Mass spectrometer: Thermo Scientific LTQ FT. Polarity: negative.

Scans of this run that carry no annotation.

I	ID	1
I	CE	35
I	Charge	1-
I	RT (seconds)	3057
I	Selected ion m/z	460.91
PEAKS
(161.00,5%)
(218.84,8%)
(325.94,2%)
(392.93,5%)
(402.81,100%)
(403.89,14%)
(413.89,4%)
(414.88,4%)
(416.05,6%)
//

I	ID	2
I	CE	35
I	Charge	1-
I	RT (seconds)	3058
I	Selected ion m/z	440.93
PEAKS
(161.03,10%)
(162.89,8%)
(218.85,100%)
(220.08,25%)
(220.90,73%)
(221.97,4%)
(286.86,23%)
(288.73,8%)
(303.83,3%)
(356.82,4%)
(371.07,4%)
(371.72,5%)
(372.84,25%)
(393.37,5%)
(394.11,12%)
(394.95,12%)
(396.81,9%)
(398.00,3%)
//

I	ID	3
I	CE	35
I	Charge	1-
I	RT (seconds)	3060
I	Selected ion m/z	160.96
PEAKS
(81.84,3%)
(89.05,7%)
(105.01,3%)
(113.08,10%)
(115.22,4%)
(116.86,8%)
(124.94,100%)
(125.76,5%)
(126.96,7%)
(129.03,3%)
(129.73,6%)
(130.96,17%)
(132.77,4%)
(143.00,8%)
(160.89,86%)
//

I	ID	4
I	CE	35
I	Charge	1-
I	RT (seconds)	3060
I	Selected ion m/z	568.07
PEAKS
(207.02,15%)
(219.10,4%)
(304.02,16%)
(324.91,5%)
(347.90,100%)
(349.07,2%)
(432.74,2%)
(499.72,4%)
(500.81,14%)
(508.70,4%)
(510.89,2%)
(520.82,4%)
(521.99,8%)
(522.95,2%)
(523.91,2%)
(524.70,3%)
//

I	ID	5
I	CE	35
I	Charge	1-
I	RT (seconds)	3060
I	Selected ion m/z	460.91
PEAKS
(160.86,6%)
(218.94,12%)
(370.02,3%)
(393.07,2%)
(402.75,100%)
(403.86,18%)
(413.89,3%)
(414.68,7%)
(415.75,5%)
//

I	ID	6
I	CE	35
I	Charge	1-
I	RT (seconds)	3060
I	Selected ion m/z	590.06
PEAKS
(206.98,50%)
(279.24,5%)
(304.12,59%)
(448.98,65%)
(449.95,11%)
(452.71,10%)
(462.89,7%)
(519.60,6%)
(520.58,9%)
(522.81,100%)
(531.92,41%)
(533.03,7%)
(541.88,9%)
(542.81,21%)
(543.81,12%)
(544.94,18%)
(545.94,9%)
(546.97,9%)
//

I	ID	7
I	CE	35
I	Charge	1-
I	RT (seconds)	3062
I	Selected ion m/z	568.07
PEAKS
(207.11,22%)
(218.83,3%)
(304.12,15%)
(322.95,3%)
(324.88,3%)
(347.84,100%)
(349.00,3%)
(430.98,2%)
(498.42,3%)
(500.32,4%)
(500.95,6%)
(508.94,2%)
(521.37,7%)
(522.69,3%)
//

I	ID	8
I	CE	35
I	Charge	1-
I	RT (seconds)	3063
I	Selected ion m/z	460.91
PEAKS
(160.98,5%)
(218.85,11%)
(392.88,5%)
(402.81,100%)
(403.89,13%)
(413.69,4%)
(414.58,7%)
(415.74,7%)
(416.71,3%)
//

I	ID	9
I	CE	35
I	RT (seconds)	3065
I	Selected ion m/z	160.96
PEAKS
(70.71,3%)
(73.00,4%)
(86.94,5%)
(88.86,6%)
(96.89,6%)
(112.99,6%)
(114.79,5%)
(115.99,3%)
(116.75,5%)
(125.05,47%)
(160.90,100%)
//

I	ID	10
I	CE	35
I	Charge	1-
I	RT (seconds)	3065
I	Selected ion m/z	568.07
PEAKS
(206.98,23%)
(218.99,6%)
(304.07,19%)
(304.94,4%)
(322.78,2%)
(324.92,5%)
(347.78,100%)
(432.63,4%)
(462.81,3%)
(498.67,2%)
(499.78,5%)
(500.86,21%)
(508.48,5%)
(520.73,4%)
(521.75,9%)
(524.92,3%)
//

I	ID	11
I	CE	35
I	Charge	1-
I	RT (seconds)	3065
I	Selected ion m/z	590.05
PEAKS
(206.99,55%)
(208.15,10%)
(304.01,79%)
(305.12,6%)
(370.09,6%)
(448.81,91%)
(449.85,18%)
(452.90,7%)
(462.55,8%)
(519.77,11%)
(520.69,14%)
(522.81,100%)
(531.85,57%)
(532.85,10%)
(541.86,6%)
(542.75,13%)
(543.83,10%)
(571.32,5%)
//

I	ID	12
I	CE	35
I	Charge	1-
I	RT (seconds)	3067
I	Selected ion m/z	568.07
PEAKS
(207.09,17%)
(218.81,5%)
(304.14,14%)
(324.85,2%)
(347.88,100%)
(348.96,5%)
(432.61,4%)
(490.25,3%)
(498.19,3%)
(499.07,3%)
(500.54,19%)
(508.48,4%)
(520.90,4%)
(521.92,7%)
//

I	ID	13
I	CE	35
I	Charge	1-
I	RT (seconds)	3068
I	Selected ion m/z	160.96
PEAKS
(72.82,2%)
(75.03,3%)
(78.99,2%)
(88.84,3%)
(113.08,7%)
(116.29,2%)
(117.10,5%)
(124.93,68%)
(127.03,5%)
(130.98,9%)
(133.17,4%)
(141.96,4%)
(143.23,5%)
(160.98,100%)
//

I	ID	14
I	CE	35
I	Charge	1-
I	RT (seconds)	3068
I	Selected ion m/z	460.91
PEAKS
(161.01,4%)
(207.05,3%)
(218.86,9%)
(304.08,3%)
(392.85,4%)
(402.81,100%)
(403.93,16%)
(413.65,7%)
(414.68,3%)
(415.80,6%)
(416.63,2%)
//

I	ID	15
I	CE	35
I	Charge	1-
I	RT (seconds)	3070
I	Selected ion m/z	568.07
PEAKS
(206.95,13%)
(218.86,5%)
(304.06,12%)
(324.93,3%)
(347.92,100%)
(349.06,3%)
(432.76,3%)
(498.86,3%)
(500.86,15%)
(508.78,3%)
(509.80,2%)
(520.22,2%)
(520.85,3%)
(521.87,8%)
(548.75,4%)
//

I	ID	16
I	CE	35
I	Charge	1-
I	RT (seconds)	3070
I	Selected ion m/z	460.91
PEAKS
(161.02,4%)
(218.80,12%)
(392.44,2%)
(393.16,2%)
(402.81,100%)
(403.88,18%)
(413.84,6%)
(414.72,8%)
(415.81,4%)
(416.67,3%)
//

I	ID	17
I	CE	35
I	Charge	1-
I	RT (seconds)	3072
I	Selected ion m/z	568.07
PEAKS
(207.06,20%)
(218.92,3%)
(304.04,18%)
(324.87,2%)
(347.82,100%)
(348.93,3%)
(432.88,3%)
(482.78,2%)
(498.63,3%)
(499.71,3%)
(500.73,14%)
(506.44,2%)
(508.87,2%)
(520.68,8%)
(521.75,7%)
(522.71,5%)
//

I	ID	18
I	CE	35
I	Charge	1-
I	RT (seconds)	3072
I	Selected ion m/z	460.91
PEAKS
(160.88,3%)
(206.94,3%)
(218.97,12%)
(392.73,3%)
(402.77,100%)
(403.78,15%)
(413.89,5%)
(414.62,5%)
(415.73,7%)
(416.75,3%)
//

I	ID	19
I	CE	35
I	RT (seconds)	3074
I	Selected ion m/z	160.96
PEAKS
(89.18,8%)
(92.63,3%)
(112.90,14%)
(115.00,4%)
(124.94,67%)
(127.04,3%)
(130.58,4%)
(131.20,4%)
(132.02,5%)
(143.26,7%)
(160.95,100%)
//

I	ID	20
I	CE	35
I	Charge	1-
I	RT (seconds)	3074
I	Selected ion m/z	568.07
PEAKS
(206.94,14%)
(218.99,5%)
(303.94,19%)
(322.88,2%)
(347.86,100%)
(348.84,3%)
(483.60,3%)
(498.78,3%)
(499.77,4%)
(500.86,11%)
(508.26,4%)
(520.51,4%)
(522.01,4%)
(524.53,2%)
//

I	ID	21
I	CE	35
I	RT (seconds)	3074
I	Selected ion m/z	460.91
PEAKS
(160.83,5%)
(218.96,15%)
(303.98,2%)
(318.96,3%)
(392.77,4%)
(402.80,100%)
(403.84,16%)
(413.80,4%)
(414.58,5%)
(415.71,4%)
(416.64,3%)
(442.96,3%)
//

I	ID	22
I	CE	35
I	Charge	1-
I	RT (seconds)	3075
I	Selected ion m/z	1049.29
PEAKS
(322.05,3%)
(464.99,8%)
(507.04,15%)
(524.41,4%)
(525.02,10%)
(625.60,5%)
(668.05,86%)
(669.08,8%)
(710.00,100%)
(710.96,11%)
(727.80,26%)
(825.05,2%)
(828.67,5%)
(969.06,2%)
(969.93,3%)
(979.52,2%)
(1001.84,3%)
(1003.14,6%)
//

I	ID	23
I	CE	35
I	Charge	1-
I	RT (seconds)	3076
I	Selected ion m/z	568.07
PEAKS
(207.04,22%)
(208.17,3%)
(218.82,3%)
(304.08,16%)
(347.84,100%)
(349.15,2%)
(498.60,4%)
(500.80,13%)
(508.08,3%)
(508.86,3%)
(510.78,5%)
(520.43,2%)
(521.68,4%)
(522.80,5%)
(549.21,2%)
//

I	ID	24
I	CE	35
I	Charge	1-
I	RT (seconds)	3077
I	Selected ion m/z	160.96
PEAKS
(83.03,3%)
(92.89,4%)
(115.88,2%)
(116.71,4%)
(124.98,57%)
(127.47,7%)
(131.00,12%)
(142.97,10%)
(161.05,100%)
//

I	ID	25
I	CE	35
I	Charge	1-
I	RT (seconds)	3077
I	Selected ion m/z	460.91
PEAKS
(160.93,3%)
(207.02,2%)
(218.94,8%)
(304.07,2%)
(392.82,3%)
(402.81,100%)
(403.80,15%)
(413.85,6%)
(414.71,4%)
(415.73,7%)
(416.74,4%)
//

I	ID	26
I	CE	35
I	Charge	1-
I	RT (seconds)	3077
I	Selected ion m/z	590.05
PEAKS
(206.98,52%)
(208.06,10%)
(304.14,66%)
(305.06,10%)
(322.03,6%)
(448.88,72%)
(449.92,9%)
(462.87,10%)
(520.66,13%)
(521.79,12%)
(522.84,100%)
(529.75,6%)
(531.80,64%)
(532.83,6%)
(541.85,14%)
(542.53,6%)
(543.86,11%)
(546.07,6%)
//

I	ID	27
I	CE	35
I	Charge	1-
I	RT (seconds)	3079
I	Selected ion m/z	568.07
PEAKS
(207.06,16%)
(218.89,4%)
(304.14,12%)
(322.84,3%)
(347.81,100%)
(348.88,4%)
(498.75,3%)
(499.70,4%)
(500.81,13%)
(508.75,3%)
(510.35,2%)
(520.92,3%)
(521.69,6%)
(522.52,3%)
(524.63,2%)
//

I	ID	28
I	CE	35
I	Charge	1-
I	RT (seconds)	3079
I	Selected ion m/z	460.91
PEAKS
(160.98,4%)
(207.02,3%)
(218.95,10%)
(392.71,3%)
(402.79,100%)
(403.83,16%)
(413.63,5%)
(414.54,5%)
(415.65,4%)
//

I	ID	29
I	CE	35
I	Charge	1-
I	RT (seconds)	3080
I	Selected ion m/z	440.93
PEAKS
(160.98,9%)
(162.66,3%)
(218.94,100%)
(219.87,12%)
(220.90,73%)
(221.97,4%)
(286.84,12%)
(288.84,8%)
(304.82,3%)
(365.99,3%)
(371.60,7%)
(372.91,23%)
(373.84,3%)
(393.39,3%)
(394.57,7%)
(395.45,4%)
(396.81,11%)
(422.82,4%)
//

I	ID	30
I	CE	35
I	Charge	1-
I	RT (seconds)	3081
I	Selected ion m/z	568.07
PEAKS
(206.96,14%)
(218.94,5%)
(303.99,22%)
(322.68,2%)
(324.90,3%)
(347.80,100%)
(348.86,4%)
(432.54,3%)
(498.70,5%)
(499.76,5%)
(500.94,11%)
(510.66,5%)
(520.43,4%)
(521.73,4%)
//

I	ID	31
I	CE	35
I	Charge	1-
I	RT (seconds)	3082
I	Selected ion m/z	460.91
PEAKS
(160.84,5%)
(218.88,10%)
(392.82,4%)
(402.76,100%)
(403.84,15%)
(413.93,10%)
(414.80,3%)
(415.63,4%)
(416.63,3%)
//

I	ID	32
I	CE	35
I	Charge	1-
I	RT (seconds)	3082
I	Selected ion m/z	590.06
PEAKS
(207.06,70%)
(208.05,7%)
(303.93,82%)
(305.06,13%)
(448.91,100%)
(449.98,22%)
(452.81,7%)
(464.94,5%)
(496.76,8%)
(520.93,11%)
(522.74,89%)
(531.87,94%)
(532.89,22%)
(541.88,7%)
(542.87,13%)
(543.85,10%)
(544.90,8%)
(545.69,7%)
//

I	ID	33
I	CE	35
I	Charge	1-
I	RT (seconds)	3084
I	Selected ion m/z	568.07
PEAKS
(206.93,18%)
(218.76,5%)
(304.08,21%)
(324.93,3%)
(347.83,100%)
(348.81,6%)
(432.61,3%)
(498.55,3%)
(500.84,12%)
(520.75,3%)
(521.58,3%)
(522.40,4%)
(524.68,6%)
//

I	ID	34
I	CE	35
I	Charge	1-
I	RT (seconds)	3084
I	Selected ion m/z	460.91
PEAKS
(160.92,5%)
(207.03,3%)
(218.94,10%)
(392.99,4%)
(402.74,100%)
(403.87,17%)
(413.73,6%)
(414.50,6%)
(415.98,4%)
(416.84,2%)
//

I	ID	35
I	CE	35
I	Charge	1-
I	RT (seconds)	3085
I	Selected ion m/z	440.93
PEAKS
(160.94,9%)
(162.91,11%)
(218.86,97%)
(219.99,14%)
(220.88,100%)
(222.00,5%)
(286.87,19%)
(287.93,4%)
(288.92,9%)
(305.96,3%)
(372.12,4%)
(372.82,28%)
(393.85,4%)
(394.92,7%)
(396.07,8%)
(396.85,8%)
(397.88,5%)
(421.91,4%)
//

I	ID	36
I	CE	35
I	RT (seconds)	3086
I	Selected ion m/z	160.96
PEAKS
(59.02,3%)
(87.01,8%)
(88.83,6%)
(97.11,9%)
(125.04,66%)
(127.25,3%)
(130.81,4%)
(143.00,6%)
(143.90,6%)
(160.96,100%)
//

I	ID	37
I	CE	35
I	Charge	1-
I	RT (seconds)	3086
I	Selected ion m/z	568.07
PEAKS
(206.98,20%)
(218.91,4%)
(303.98,12%)
(322.78,2%)
(347.79,100%)
(348.64,6%)
(431.40,2%)
(498.61,5%)
(500.20,2%)
(500.81,10%)
(510.80,3%)
(520.83,2%)
(521.86,5%)
(524.60,4%)
(549.10,3%)
//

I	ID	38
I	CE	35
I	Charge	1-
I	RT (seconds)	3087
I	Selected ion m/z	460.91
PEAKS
(160.91,6%)
(218.97,12%)
(392.75,4%)
(402.80,100%)
(403.89,15%)
(413.63,5%)
(414.37,6%)
(415.19,4%)
(416.16,7%)
//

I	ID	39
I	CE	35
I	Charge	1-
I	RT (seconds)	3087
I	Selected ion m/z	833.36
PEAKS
(460.80,5%)
(590.02,15%)
(590.96,2%)
(599.36,100%)
(600.30,34%)
(678.17,3%)
(685.87,3%)
(695.23,6%)
(730.88,3%)
(762.31,3%)
(763.53,4%)
(764.70,6%)
(766.57,3%)
(774.20,3%)
(785.68,8%)
(786.99,9%)
(809.92,2%)
(812.90,4%)
//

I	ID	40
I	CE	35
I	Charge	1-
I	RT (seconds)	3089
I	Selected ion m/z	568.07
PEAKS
(206.95,21%)
(218.99,5%)
(304.01,17%)
(322.68,3%)
(347.87,100%)
(348.97,2%)
(432.93,2%)
(498.66,3%)
(499.97,5%)
(500.75,11%)
(508.79,3%)
(510.03,3%)
(520.94,4%)
(521.88,7%)
(522.67,7%)
(524.61,2%)
//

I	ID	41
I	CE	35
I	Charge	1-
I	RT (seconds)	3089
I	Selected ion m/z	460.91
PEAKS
(160.99,6%)
(218.87,10%)
(303.94,2%)
(392.68,4%)
(402.82,100%)
(403.86,13%)
(413.90,8%)
(414.87,6%)
(416.26,3%)
//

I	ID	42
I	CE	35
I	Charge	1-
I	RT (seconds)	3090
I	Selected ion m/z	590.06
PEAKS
(207.01,46%)
(208.06,11%)
(304.08,84%)
(305.08,14%)
(348.91,6%)
(402.79,6%)
(448.96,100%)
(450.03,9%)
(462.86,10%)
(464.84,10%)
(520.88,13%)
(521.76,11%)
(522.80,91%)
(531.96,45%)
(533.18,8%)
(541.80,8%)
(542.94,15%)
(570.72,6%)
//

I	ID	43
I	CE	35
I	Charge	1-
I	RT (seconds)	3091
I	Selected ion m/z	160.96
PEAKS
(73.15,2%)
(89.02,1%)
(97.03,3%)
(100.86,4%)
(113.14,2%)
(114.90,2%)
(116.01,7%)
(116.62,1%)
(125.02,43%)
(125.95,3%)
(128.91,1%)
(129.90,1%)
(130.96,14%)
(132.05,1%)
(160.96,100%)
//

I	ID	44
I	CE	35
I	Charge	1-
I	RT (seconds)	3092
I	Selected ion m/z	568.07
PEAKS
(207.17,15%)
(218.93,6%)
(303.96,15%)
(322.80,4%)
(325.09,3%)
(347.85,100%)
(348.77,5%)
(432.70,2%)
(498.61,5%)
(499.82,5%)
(500.74,12%)
(508.66,4%)
(520.65,4%)
(521.73,9%)
(524.37,4%)
(550.43,3%)
//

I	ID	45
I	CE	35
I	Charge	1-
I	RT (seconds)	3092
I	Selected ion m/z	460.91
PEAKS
(160.94,4%)
(218.84,9%)
(392.80,4%)
(402.81,100%)
(403.92,19%)
(413.77,5%)
(414.54,6%)
(415.76,6%)
(416.63,4%)
//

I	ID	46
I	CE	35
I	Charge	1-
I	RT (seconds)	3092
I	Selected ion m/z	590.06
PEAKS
(207.10,64%)
(208.04,7%)
(304.06,62%)
(305.05,7%)
(448.95,70%)
(450.03,19%)
(462.84,15%)
(496.69,6%)
(519.75,4%)
(520.58,9%)
(522.11,3%)
(522.73,100%)
(531.90,42%)
(532.98,18%)
(541.89,12%)
(543.74,14%)
(544.89,12%)
(573.00,4%)
//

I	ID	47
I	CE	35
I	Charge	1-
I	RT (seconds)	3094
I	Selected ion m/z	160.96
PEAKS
(85.44,3%)
(113.00,11%)
(115.04,3%)
(124.94,31%)
(126.02,8%)
(130.85,12%)
(142.72,3%)
(160.93,100%)
//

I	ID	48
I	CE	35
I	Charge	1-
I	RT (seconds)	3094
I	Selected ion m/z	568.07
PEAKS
(207.09,20%)
(218.92,3%)
(304.12,31%)
(322.83,4%)
(324.94,5%)
(347.31,13%)
(347.98,100%)
(349.03,3%)
(432.64,4%)
(498.47,4%)
(499.32,3%)
(500.78,15%)
(510.97,3%)
(520.54,11%)
(521.67,8%)
(522.78,3%)
(524.30,3%)
(524.98,4%)
//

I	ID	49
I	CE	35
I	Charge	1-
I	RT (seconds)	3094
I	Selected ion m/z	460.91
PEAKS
(161.00,4%)
(218.85,9%)
(325.90,2%)
(371.95,3%)
(393.05,5%)
(402.76,100%)
(403.93,14%)
(413.80,8%)
(414.82,7%)
(415.68,2%)
(416.52,5%)
//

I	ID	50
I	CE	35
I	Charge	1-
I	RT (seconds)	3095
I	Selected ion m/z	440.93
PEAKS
(160.95,10%)
(162.93,9%)
(218.97,98%)
(219.88,16%)
(220.86,100%)
(221.91,4%)
(286.75,16%)
(288.99,6%)
(305.00,4%)
(371.90,6%)
(372.93,12%)
(373.80,5%)
(392.93,3%)
(394.73,11%)
(395.80,3%)
(396.79,7%)
(397.79,5%)
(421.05,3%)
//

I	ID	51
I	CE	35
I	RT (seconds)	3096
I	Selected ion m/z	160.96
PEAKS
(84.89,5%)
(101.88,2%)
(113.01,3%)
(114.89,1%)
(116.96,4%)
(118.98,1%)
(124.96,36%)
(125.95,1%)
(130.22,1%)
(131.19,2%)
(132.03,2%)
(140.93,2%)
(142.77,1%)
(160.97,100%)
//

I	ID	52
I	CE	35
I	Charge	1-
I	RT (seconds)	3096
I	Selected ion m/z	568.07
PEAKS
(207.04,26%)
(218.91,3%)
(304.05,11%)
(347.95,100%)
(349.05,5%)
(498.97,3%)
(500.71,8%)
(510.82,3%)
(520.95,4%)
(521.81,6%)
(524.70,4%)
(549.96,3%)
//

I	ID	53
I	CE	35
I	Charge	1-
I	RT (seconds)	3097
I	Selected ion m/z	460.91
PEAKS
(160.89,5%)
(218.90,10%)
(392.97,4%)
(402.83,100%)
(403.93,14%)
(413.73,4%)
(414.56,6%)
(415.81,5%)
(416.79,2%)
//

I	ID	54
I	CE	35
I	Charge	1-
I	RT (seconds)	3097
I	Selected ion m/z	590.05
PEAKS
(206.95,63%)
(303.54,7%)
(304.17,66%)
(349.20,7%)
(448.81,100%)
(449.95,20%)
(452.54,25%)
(454.63,9%)
(462.78,14%)
(520.85,18%)
(521.73,6%)
(522.87,97%)
(531.92,62%)
(532.86,8%)
(542.11,38%)
(542.89,17%)
(544.75,7%)
(546.68,6%)
//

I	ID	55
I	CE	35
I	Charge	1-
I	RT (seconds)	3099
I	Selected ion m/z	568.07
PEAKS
(207.04,20%)
(219.01,4%)
(304.09,18%)
(322.89,2%)
(347.82,100%)
(348.83,3%)
(430.54,3%)
(498.68,5%)
(499.80,3%)
(500.71,7%)
(521.01,5%)
(522.26,4%)
(523.10,3%)
(524.23,3%)
(548.44,4%)
//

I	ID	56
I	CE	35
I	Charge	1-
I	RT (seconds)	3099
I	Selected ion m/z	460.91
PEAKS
(160.96,5%)
(207.01,3%)
(218.91,10%)
(393.02,2%)
(402.81,100%)
(403.80,19%)
(413.78,6%)
(414.50,5%)
(415.73,6%)
//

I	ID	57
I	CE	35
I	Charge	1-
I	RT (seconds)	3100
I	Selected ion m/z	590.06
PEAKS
(207.09,56%)
(208.13,10%)
(304.09,73%)
(448.88,76%)
(449.84,16%)
(463.05,11%)
(496.82,12%)
(504.41,6%)
(519.71,6%)
(520.70,11%)
(521.69,11%)
(522.68,100%)
(531.98,40%)
(533.08,15%)
(541.83,8%)
(542.66,18%)
(543.79,14%)
(544.83,23%)
//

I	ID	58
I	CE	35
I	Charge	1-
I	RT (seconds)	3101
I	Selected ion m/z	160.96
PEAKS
(73.00,7%)
(81.81,6%)
(84.82,5%)
(97.15,2%)
(99.30,3%)
(114.87,3%)
(121.11,3%)
(124.91,53%)
(130.99,19%)
(133.94,4%)
(142.89,4%)
(160.96,100%)
//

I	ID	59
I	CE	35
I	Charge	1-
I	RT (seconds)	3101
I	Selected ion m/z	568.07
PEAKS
(207.00,17%)
(218.92,3%)
(304.06,14%)
(322.83,4%)
(324.72,2%)
(347.84,100%)
(348.91,3%)
(498.73,2%)
(499.67,3%)
(500.77,11%)
(508.85,3%)
(510.83,4%)
(519.94,2%)
(520.75,4%)
(521.74,7%)
(523.58,2%)
(524.65,3%)
//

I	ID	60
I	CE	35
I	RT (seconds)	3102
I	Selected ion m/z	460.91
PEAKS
(160.85,5%)
(218.81,11%)
(392.85,3%)
(402.77,100%)
(403.92,13%)
(413.80,5%)
(414.73,4%)
(415.69,4%)
//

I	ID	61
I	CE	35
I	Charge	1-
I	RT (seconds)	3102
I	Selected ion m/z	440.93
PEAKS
(160.97,10%)
(163.06,4%)
(218.83,100%)
(219.86,10%)
(220.84,73%)
(221.88,4%)
(286.79,9%)
(287.95,2%)
(288.88,7%)
(304.75,3%)
(356.81,3%)
(371.21,5%)
(372.80,17%)
(393.87,4%)
(394.87,11%)
(395.59,4%)
(396.61,9%)
(397.91,2%)
//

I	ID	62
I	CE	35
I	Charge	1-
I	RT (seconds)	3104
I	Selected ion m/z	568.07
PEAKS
(207.01,19%)
(218.90,4%)
(304.06,14%)
(323.05,2%)
(347.85,100%)
(348.84,4%)
(430.79,3%)
(498.63,6%)
(500.30,7%)
(500.97,6%)
(503.02,2%)
(508.51,3%)
(509.17,3%)
(510.72,3%)
(520.45,5%)
(522.19,2%)
(522.87,2%)
//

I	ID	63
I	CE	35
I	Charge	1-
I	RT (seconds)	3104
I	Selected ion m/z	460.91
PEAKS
(160.98,4%)
(218.81,11%)
(354.01,3%)
(393.02,4%)
(402.78,100%)
(403.89,11%)
(413.98,10%)
(414.89,4%)
(415.78,8%)
(416.80,3%)
//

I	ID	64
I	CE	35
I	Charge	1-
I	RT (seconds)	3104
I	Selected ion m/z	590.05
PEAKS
(207.03,55%)
(304.12,96%)
(305.25,8%)
(448.93,82%)
(450.03,19%)
(462.87,10%)
(492.47,7%)
(511.34,10%)
(520.65,14%)
(522.79,100%)
(523.75,8%)
(531.81,87%)
(532.92,36%)
(541.91,12%)
(542.99,39%)
(544.19,11%)
(547.28,7%)
(571.88,10%)
//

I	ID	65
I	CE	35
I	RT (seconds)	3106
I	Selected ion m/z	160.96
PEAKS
(70.85,4%)
(101.07,3%)
(112.94,16%)
(114.92,8%)
(115.95,8%)
(117.06,4%)
(124.94,55%)
(127.08,7%)
(129.67,6%)
(130.95,16%)
(142.98,7%)
(160.95,100%)
//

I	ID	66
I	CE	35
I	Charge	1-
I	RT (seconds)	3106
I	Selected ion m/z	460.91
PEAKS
(160.88,4%)
(218.95,9%)
(392.88,3%)
(402.78,100%)
(403.80,17%)
(413.83,5%)
(414.71,6%)
(415.80,9%)
(416.66,3%)
//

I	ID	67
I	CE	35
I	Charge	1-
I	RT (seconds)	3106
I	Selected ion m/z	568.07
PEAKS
(207.09,21%)
(303.98,19%)
(322.74,5%)
(325.19,3%)
(347.80,100%)
(348.71,3%)
(498.50,7%)
(499.62,3%)
(500.75,14%)
(509.03,3%)
(510.25,2%)
(520.61,2%)
(521.47,4%)
(522.28,7%)
(524.86,4%)
//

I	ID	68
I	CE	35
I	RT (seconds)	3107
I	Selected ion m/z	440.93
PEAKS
(160.95,8%)
(162.94,6%)
(218.91,100%)
(219.92,21%)
(220.84,81%)
(221.85,6%)
(286.87,20%)
(288.91,8%)
(356.77,4%)
(371.67,6%)
(372.68,19%)
(373.67,4%)
(393.11,4%)
(394.68,13%)
(395.78,6%)
(396.82,9%)
(397.77,6%)
(423.07,5%)
//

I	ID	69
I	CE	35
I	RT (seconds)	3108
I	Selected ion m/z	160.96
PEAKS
(85.06,3%)
(88.98,3%)
(101.20,9%)
(114.95,9%)
(124.96,59%)
(130.82,15%)
(142.96,14%)
(160.94,100%)
//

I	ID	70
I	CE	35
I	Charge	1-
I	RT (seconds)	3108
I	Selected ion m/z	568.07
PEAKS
(206.97,29%)
(207.95,3%)
(218.77,5%)
(304.10,19%)
(324.96,2%)
(347.80,100%)
(432.66,2%)
(498.49,5%)
(499.80,5%)
(500.72,12%)
(508.91,3%)
(521.05,7%)
(521.71,7%)
(522.81,2%)
(524.64,2%)
(548.43,3%)
//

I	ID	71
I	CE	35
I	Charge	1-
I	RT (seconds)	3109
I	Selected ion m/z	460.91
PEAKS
(160.98,5%)
(218.90,13%)
(304.05,2%)
(392.84,5%)
(402.77,100%)
(403.89,16%)
(413.83,4%)
(414.69,6%)
(415.75,3%)
(416.55,3%)
(442.59,2%)
//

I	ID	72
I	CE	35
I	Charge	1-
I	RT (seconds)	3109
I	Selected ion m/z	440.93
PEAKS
(160.90,9%)
(161.78,3%)
(162.95,9%)
(218.84,100%)
(219.80,14%)
(220.87,80%)
(221.88,4%)
(286.81,17%)
(288.78,11%)
(305.16,3%)
(371.18,5%)
(371.96,3%)
(372.75,18%)
(373.74,4%)
(394.56,6%)
(395.36,6%)
(396.76,9%)
(397.64,2%)
//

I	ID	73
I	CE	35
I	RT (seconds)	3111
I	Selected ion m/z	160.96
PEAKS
(87.22,3%)
(88.81,3%)
(92.85,5%)
(96.90,6%)
(113.16,5%)
(124.88,58%)
(125.85,10%)
(160.97,100%)
//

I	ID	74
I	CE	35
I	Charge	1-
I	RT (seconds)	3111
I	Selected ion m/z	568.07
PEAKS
(207.05,16%)
(218.97,3%)
(304.04,9%)
(322.75,3%)
(324.85,2%)
(347.74,100%)
(348.43,2%)
(349.04,4%)
(498.63,5%)
(500.68,12%)
(508.85,3%)
(510.93,2%)
(521.18,2%)
(522.11,4%)
(522.99,3%)
//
